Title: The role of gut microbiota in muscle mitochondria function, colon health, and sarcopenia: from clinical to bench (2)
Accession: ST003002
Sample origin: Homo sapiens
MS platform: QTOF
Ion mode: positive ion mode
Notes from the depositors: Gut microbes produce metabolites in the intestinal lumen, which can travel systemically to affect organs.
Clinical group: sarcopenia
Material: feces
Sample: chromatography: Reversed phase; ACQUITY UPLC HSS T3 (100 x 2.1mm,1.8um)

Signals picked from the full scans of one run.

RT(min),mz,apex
1.72,353.171,3.7e2
1.72,127.956,2.9e2
1.72,168.983,2.9e2
1.73,102.969,9.3e2
1.73,136.923,4.7e2
1.73,142.954,3.9e2
1.73,189.123,1.8e3
1.73,101.060,1.5e3
1.73,86.061,8.3e2
1.73,113.963,8.0e2
1.73,131.930,8.0e2
1.73,170.002,7.2e2
1.73,239.113,6.9e2
1.73,331.187,5.4e2
1.73,170.996,5.3e2
1.73,213.132,4.1e2
1.73,312.181,4.0e2
1.73,179.082,3.9e2
1.73,191.082,3.5e2
1.73,216.159,3.2e2
1.73,160.076,3.2e2
1.73,127.087,3.0e2
1.73,288.170,3.0e2
1.73,111.055,2.8e2
1.73,308.149,2.6e2
1.74,319.136,1.5e3
1.74,147.047,1.3e3
1.74,187.064,1.3e3
1.74,82.998,1.2e3
1.74,258.145,8.4e2
1.74,132.958,5.2e2
1.74,220.118,5.2e2
1.74,187.040,4.7e2
1.74,318.166,4.4e2
1.74,111.984,4.4e2
1.74,119.053,4.0e2
1.74,165.057,3.3e2
1.74,100.974,3.1e2
1.75,219.134,1.0e3
1.75,218.118,6.2e2
